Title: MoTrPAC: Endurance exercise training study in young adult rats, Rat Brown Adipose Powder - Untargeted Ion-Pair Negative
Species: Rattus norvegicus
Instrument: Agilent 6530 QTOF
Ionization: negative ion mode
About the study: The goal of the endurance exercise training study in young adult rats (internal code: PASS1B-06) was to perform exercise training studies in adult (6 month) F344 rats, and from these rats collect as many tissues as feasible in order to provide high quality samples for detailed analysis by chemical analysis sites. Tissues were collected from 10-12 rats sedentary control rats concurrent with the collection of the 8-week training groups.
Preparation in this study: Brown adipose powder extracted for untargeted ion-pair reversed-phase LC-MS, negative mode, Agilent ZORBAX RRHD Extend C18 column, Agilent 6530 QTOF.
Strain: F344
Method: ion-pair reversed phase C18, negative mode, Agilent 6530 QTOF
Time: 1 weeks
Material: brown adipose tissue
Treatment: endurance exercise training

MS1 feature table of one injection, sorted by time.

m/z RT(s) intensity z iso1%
245.012 638 2.4e3 - -
720.966 638 2.2e3 1 27
1159.059 639 1.0e4 1 54
792.946 639 7.9e3 1 29
782.133 639 7.8e3 1 30
1129.984 639 5.2e3 1 31
1108.003 639 4.4e3 1 47
701.951 639 3.8e3 1 26
679.968 639 2.9e3 1 36
786.928 639 2.9e3 - -
1151.967 639 2.7e3 1 41
913.009 639 2.7e3 - -
1106.961 639 2.7e3 - -
698.986 639 2.6e3 - -
1145.980 639 2.5e3 1 43
1084.980 639 2.3e3 - -
923.999 639 2.2e3 - -
1083.993 639 2.0e3 - -
1105.975 639 2.0e3 - -
1167.959 639 2.0e3 - -
1086.022 640 4.1e3 1 38
1123.997 640 3.3e3 1 36
1062.999 640 2.5e3 - -
1102.018 640 2.3e3 1 50
793.101 641 7.4e3 1 26
481.977 641 6.3e3 - -
878.078 641 3.1e3 - -
832.099 642 2.3e3 1 31
1061.065 643 2.9e3 - -
1035.172 643 2.5e3 1 40
1013.191 644 1.0e4 1 48
885.090 644 4.3e3 1 32
828.113 644 2.8e3 1 32
904.106 644 2.2e3 1 40
640.900 644 2.0e3 - -
976.086 645 5.9e3 1 48
495.102 645 5.4e3 2 34
543.965 645 4.2e3 - -
577.903 645 2.0e3 - -
966.963 649 5.2e3 - -
426.037 649 4.1e3 - -
1027.959 649 2.3e3 - -
535.892 649 2.0e3 - -
589.941 650 6.9e3 - -
782.160 650 4.2e3 1 26
988.945 650 3.7e3 - -
583.922 650 2.7e3 - -
1010.928 650 2.2e3 - -
1011.973 651 7.6e3 - -
146.971 651 5.2e3 - -
1033.953 651 4.7e3 - -
1055.936 651 2.9e3 - -
719.933 652 2.0e3 - -
590.949 654 2.0e3 - -
1042.949 655 4.1e3 1 42
789.451 655 2.6e3 - -
563.905 655 2.1e3 - -
1023.975 656 3.5e3 1 33
778.462 656 3.5e3 - -
1043.451 656 2.2e3 2 79
1028.003 657 4.5e3 - -
1031.959 657 3.6e3 - -
524.963 657 3.2e3 2 51
77.309 657 3.0e3 - -
51.367 657 2.5e3 - -
54.342 657 2.3e3 - -
521.007 658 7.9e3 - -
561.908 658 4.7e3 1 19
771.947 658 3.9e3 - -
77.484 658 3.8e3 - -
79.327 658 2.4e3 - -
79.416 658 2.1e3 - -
51.416 658 2.1e3 - -
587.979 658 2.0e3 - -
51.318 658 2.0e3 - -
1028.982 659 3.7e3 1 29
652.046 659 3.2e3 - -
885.113 659 3.0e3 1 53
77.396 659 2.3e3 - -
81.366 659 2.2e3 - -
79.238 659 2.1e3 - -
623.923 660 2.7e3 - -
426.022 661 3.8e3 - -
1024.483 661 2.0e3 - -
739.202 663 4.7e3 1 32
835.041 664 5.1e3 1 32
1064.901 664 2.7e3 - -
605.915 665 2.1e3 - -
1058.946 665 2.0e3 1 35
532.444 666 7.4e3 2 40
618.921 666 7.2e3 - -
812.399 666 3.0e3 2 49
1076.890 666 2.7e3 1 23
1063.900 667 7.9e3 1 35
576.910 667 6.5e3 1 19
549.952 667 3.4e3 1 23
1050.429 667 3.3e3 1 46
1118.808 667 2.1e3 1 42
796.934 668 3.5e3 1 20
1061.423 668 3.4e3 2 69
556.904 668 3.1e3 1 30
1045.958 668 2.9e3 - -
619.915 668 2.5e3 1 32
624.906 669 3.5e3 - -
640.903 670 3.9e3 1 22
462.191 670 2.6e3 1 31
643.879 671 5.1e3 1 24
749.248 671 5.1e3 1 27
648.199 671 2.1e3 1 45
194.988 672 8.1e3 - -
1078.930 672 7.1e3 1 26
130.992 672 3.7e3 - -
1109.859 672 3.6e3 - -
459.194 672 3.4e3 1 17
697.925 672 3.2e3 - -
187.007 672 2.5e3 - -
590.963 673 9.9e3 - -
792.175 673 7.9e3 1 38
395.149 673 4.8e3 1 29
1100.911 673 4.0e3 1 33
241.011 673 3.9e3 - -
760.109 673 2.8e3 1 31
728.855 673 2.6e3 1 18
706.872 673 2.1e3 - -
379.296 673 2.0e3 - -
100.934 674 6.4e3 - -
634.929 674 6.2e3 1 13
908.084 674 4.3e3 1 36
126.988 674 3.7e3 - -
804.885 674 3.1e3 1 25
1122.891 674 2.6e3 1 30
359.124 674 2.3e3 - -
824.178 674 2.0e3 1 41
951.136 675 8.1e3 1 56
800.145 675 6.0e3 1 45
115.921 675 5.9e3 - -
719.907 675 5.6e3 - -
116.928 675 3.7e3 - -
125.983 675 2.2e3 - -
133.923 675 2.2e3 - -
945.133 675 2.1e3 1 41
749.925 676 6.9e3 1 44
63.993 676 5.6e3 - -
146.967 676 4.0e3 - -
62.988 676 3.5e3 - -
161.913 676 3.5e3 - -
889.862 676 2.8e3 - -
185.028 676 2.6e3 - -
1146.069 677 4.8e3 1 51
226.995 677 3.9e3 - -
561.540 678 4.3e3 2 44
259.002 678 2.6e3 - -
815.037 678 2.1e3 - -
1093.661 679 6.3e3 1 47
1097.633 679 5.2e3 2 79
1159.103 679 4.6e3 1 42
546.075 679 4.0e3 - -
838.129 679 3.4e3 - -
1104.151 679 3.1e3 2 94
207.010 679 2.2e3 - -
951.615 681 2.7e3 1 72
602.207 681 2.2e3 - -
940.621 682 5.5e3 2 72
1014.151 682 2.9e3 1 39
618.202 682 2.9e3 1 34
1171.642 683 7.3e3 2 78
382.549 683 4.5e3 2 36
867.043 683 2.2e3 - -
1041.580 683 2.0e3 2 64
1182.635 684 6.6e3 2 84
999.317 684 4.3e3 1 52
1193.625 684 3.5e3 2 137
886.061 684 2.7e3 - -
814.088 684 2.3e3 - -
957.271 684 2.2e3 1 59
399.321 685 7.2e3 1 26
852.140 685 7.1e3 1 36
339.300 685 3.4e3 1 29
799.083 685 2.8e3 1 28
1052.572 685 2.2e3 2 76
999.120 685 2.0e3 1 46
402.295 686 5.4e3 1 27
1065.000 687 4.2e3 1 40
1149.977 687 3.5e3 1 31
412.192 688 2.3e3 - -
590.944 688 2.2e3 - -
210.148 688 2.0e3 - -
415.212 688 2.0e3 - -
697.924 689 2.0e3 - -
937.058 690 8.9e3 1 31
915.075 690 7.7e3 1 26
1107.011 690 3.6e3 1 36
866.122 690 2.9e3 1 40
852.095 691 1.0e4 1 38
1022.034 691 4.9e3 1 30
432.180 691 4.9e3 1 23
1055.346 692 3.3e3 1 55
366.264 693 1.0e4 1 28
753.217 693 2.1e3 1 50
804.884 694 3.0e3 1 22
